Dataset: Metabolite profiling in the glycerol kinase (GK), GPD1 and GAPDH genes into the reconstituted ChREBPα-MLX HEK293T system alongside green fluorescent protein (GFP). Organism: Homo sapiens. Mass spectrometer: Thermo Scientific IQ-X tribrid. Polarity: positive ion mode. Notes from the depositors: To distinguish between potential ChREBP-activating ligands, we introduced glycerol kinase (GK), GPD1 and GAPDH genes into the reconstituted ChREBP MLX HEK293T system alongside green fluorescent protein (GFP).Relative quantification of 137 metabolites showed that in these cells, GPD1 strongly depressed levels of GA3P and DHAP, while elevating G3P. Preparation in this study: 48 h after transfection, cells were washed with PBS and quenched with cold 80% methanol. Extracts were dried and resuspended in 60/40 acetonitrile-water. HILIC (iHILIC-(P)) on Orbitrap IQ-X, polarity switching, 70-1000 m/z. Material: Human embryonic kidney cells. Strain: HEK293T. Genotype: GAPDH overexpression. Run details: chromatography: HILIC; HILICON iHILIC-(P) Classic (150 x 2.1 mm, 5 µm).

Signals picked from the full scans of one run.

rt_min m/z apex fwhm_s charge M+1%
6.35 172.097 2.0e5 14 - -
6.35 157.025 1.6e5 6 - -
6.35 378.097 5.9e4 8 - -
6.38 786.165 4.7e5 6 1 32
6.38 203.103 3.5e5 9 - -
6.38 121.966 1.7e5 18 - -
6.38 290.117 1.5e5 11 - -
6.38 185.165 1.1e5 9 - -
6.38 148.061 9.5e4 14 - -
6.38 322.107 8.7e4 6 - -
6.38 123.964 6.6e4 27 - -
6.38 152.983 6.4e4 9 - -
6.38 457.113 6.2e4 9 - -
6.38 171.077 6.2e4 9 - -
6.38 87.100 4.6e4 11 - -
6.38 145.986 4.4e4 15 - -
6.38 110.027 4.2e4 11 - -
6.38 293.081 4.2e4 9 - -
6.41 338.051 3.9e5 12 - -
6.41 340.048 3.6e5 8 - -
6.41 336.054 1.9e5 8 - -
6.41 181.038 1.7e5 8 - -
6.41 274.093 1.7e5 8 - -
6.41 283.050 1.6e5 11 - -
6.41 127.050 1.4e5 25 - -
6.41 155.011 1.4e5 8 - -
6.41 186.076 1.1e5 12 - -
6.41 325.107 5.0e4 8 - -
6.43 254.070 6.1e5 4 - -
6.43 244.095 5.8e5 8 - -
6.43 173.021 5.5e5 6 - -
6.43 499.058 5.1e5 6 - -
6.43 298.096 4.3e5 7 - -
6.43 220.118 4.2e5 18 - -
6.43 501.055 3.9e5 6 - -
6.43 204.087 3.9e5 8 - -
6.43 163.072 3.5e5 6 - -
6.43 285.048 3.2e5 9 - -
6.43 446.055 3.1e5 8 - -
6.43 497.061 3.1e5 6 - -
6.43 265.086 2.9e5 6 - -
6.43 444.058 2.8e5 8 - -
6.43 287.045 2.7e5 8 - -
6.43 707.077 2.6e5 8 - -
6.43 182.190 2.5e5 17 - -
6.43 721.056 2.0e5 8 - -
6.43 88.112 2.0e5 42 - -
6.43 448.052 1.9e5 8 - -
6.43 222.098 1.9e5 11 - -
6.43 267.047 1.7e5 6 - -
6.43 177.087 1.6e5 6 - -
6.43 342.045 1.6e5 8 - -
6.43 239.139 1.5e5 8 - -
6.43 503.052 1.5e5 6 - -
6.43 295.096 1.5e5 7 - -
6.43 451.204 1.4e5 6 - -
6.43 153.066 1.3e5 8 - -
6.43 84.044 1.1e5 24 - -
6.43 391.055 1.1e5 14 - -
6.43 252.108 9.8e4 6 - -
6.43 240.108 9.6e4 8 - -
6.43 273.091 8.5e4 6 - -
6.43 306.264 8.4e4 8 - -
6.43 156.077 8.2e4 9 - -
6.43 306.077 8.2e4 11 - -
6.43 167.082 7.3e4 12 - -
6.43 158.081 7.1e4 15 - -
6.43 123.079 6.9e4 36 - -
6.43 202.180 6.0e4 8 - -
6.43 157.061 5.9e4 6 - -
6.43 145.097 5.4e4 12 - -
6.43 126.055 5.3e4 15 - -
6.43 212.165 5.3e4 8 - -
6.43 234.098 5.3e4 6 - -
6.43 195.123 5.2e4 14 - -
6.43 96.044 5.1e4 24 - -
6.43 145.061 4.7e4 9 - -
6.43 232.118 4.5e4 11 - -
6.43 160.043 4.5e4 11 - -
6.43 97.076 4.4e4 14 - -
6.43 300.069 4.1e4 9 - -
6.43 290.241 4.1e4 11 - -
6.43 138.066 4.1e4 11 - -
6.43 112.076 4.0e4 14 - -
6.43 80.050 3.9e4 15 - -
6.43 142.061 3.7e4 8 - -
6.43 111.092 3.6e4 12 - -
6.46 229.155 5.9e5 9 1 15
6.46 119.049 5.6e5 7 - -
6.46 220.064 5.2e5 6 - -
6.46 269.040 5.1e5 4 - -
6.46 230.114 3.7e5 6 - -
6.46 204.098 3.6e5 6 - -
6.46 410.178 2.6e5 7 - -
6.46 186.088 2.6e5 7 - -
6.46 214.091 2.0e5 18 - -
6.46 163.054 1.9e5 7 - -
6.46 176.092 1.8e5 7 - -
6.46 259.129 1.6e5 6 - -
6.46 270.120 1.5e5 6 - -
6.46 220.037 1.5e5 7 - -
6.46 190.082 1.5e5 6 - -
6.46 98.984 1.4e5 6 - -
6.46 171.090 1.4e5 7 - -
6.46 152.082 1.3e5 6 - -
6.46 146.027 9.8e4 24 - -
6.46 217.119 9.2e4 7 - -
6.46 234.109 8.7e4 15 - -
6.46 122.027 7.6e4 6 - -
6.46 110.071 7.5e4 6 - -
6.46 150.055 6.8e4 15 - -
6.46 348.123 6.4e4 6 - -
6.46 288.203 6.3e4 9 - -
6.46 287.135 6.0e4 7 - -
6.46 334.107 5.4e4 4 - -
6.46 96.068 5.2e4 8 - -
6.46 172.117 4.6e4 6 - -
6.46 105.954 3.8e4 9 - -
6.48 275.135 3.2e5 6 - -
6.48 126.091 1.4e5 9 - -
6.48 135.068 9.8e4 6 - -
6.48 104.053 4.3e4 15 - -
6.48 141.999 3.8e4 11 - -
6.50 261.120 7.5e4 13 - -
6.53 148.097 3.8e5 10 - -
6.53 227.079 3.6e5 6 - -
6.53 344.091 3.2e5 9 - -
6.53 103.956 9.6e4 9 - -
6.53 117.068 7.7e4 14 - -
6.53 134.060 5.4e4 10 - -
6.55 247.129 6.1e5 7 - -
6.55 264.108 4.8e5 7 - -
6.55 161.092 4.4e5 9 - -
6.55 323.218 4.3e5 6 - -
6.55 250.051 3.8e5 9 - -
6.55 102.091 3.5e5 9 - -
6.55 233.113 2.5e5 6 - -
6.55 161.570 2.2e5 6 - -
6.55 411.108 2.1e5 7 - -
6.55 162.658 2.1e5 7 - -
6.55 76.039 1.6e5 7 - -
6.55 259.093 1.3e5 6 - -
6.55 115.070 1.2e5 7 - -
6.55 85.029 1.1e5 6 - -
6.55 250.082 1.0e5 12 - -
6.58 201.016 3.2e5 6 - -
6.58 205.069 2.8e5 7 - -
6.58 219.098 2.6e5 7 - -
6.58 224.113 2.5e5 6 - -
6.58 245.113 1.5e5 9 - -
6.58 221.043 1.4e5 7 - -
6.58 275.070 1.3e5 6 - -
6.58 129.066 1.3e5 25 - -
6.58 316.151 1.0e5 10 - -
6.58 116.143 6.1e4 16 - -
6.58 117.102 4.1e4 9 - -
6.60 134.081 5.7e5 7 - -
6.60 320.075 5.1e5 7 - -
6.60 233.059 2.0e5 10 - -
6.60 330.059 2.0e5 6 - -
6.60 234.098 1.9e5 4 - -
6.60 284.074 1.7e5 10 - -
6.60 265.066 1.1e5 4 - -
6.60 472.241 7.1e4 9 - -
6.60 403.231 6.5e4 15 - -
6.60 88.039 3.9e4 21 - -
6.63 332.096 3.8e5 9 - -
6.63 196.074 2.3e5 4 - -
6.65 146.128 1.4e5 8 - -
6.65 87.279 1.0e5 8 - -
6.65 87.280 7.5e4 6 - -
6.65 193.065 3.8e4 8 - -
6.68 160.141 2.2e5 8 - -
6.68 447.173 1.4e5 6 - -
6.68 145.653 6.1e4 8 - -
6.70 264.101 5.8e5 15 1 12
6.70 281.026 4.7e5 6 - -
6.70 147.115 3.9e5 9 - -
6.70 277.090 3.4e5 8 - -
6.70 211.144 2.9e5 9 1 18
6.70 218.114 2.5e5 24 - -
6.70 161.130 2.0e5 9 - -
6.70 283.042 2.0e5 6 - -
6.70 204.098 1.9e5 8 - -
6.70 323.064 1.8e5 6 - -
6.70 101.060 1.8e5 8 - -
6.70 266.056 1.6e5 11 - -
6.70 116.066 1.6e5 9 - -
6.70 145.097 1.3e5 9 - -
6.70 255.108 1.3e5 5 - -
6.70 242.054 1.2e5 6 - -
6.70 165.058 1.2e5 5 - -
6.70 493.197 1.1e5 6 - -
6.70 360.063 1.1e5 6 - -
6.70 207.627 1.1e5 8 - -
6.70 247.167 9.0e4 26 - -
6.70 375.225 8.5e4 8 - -
6.70 476.229 8.0e4 6 - -
6.70 281.063 6.8e4 6 - -
6.70 194.154 6.8e4 18 - -
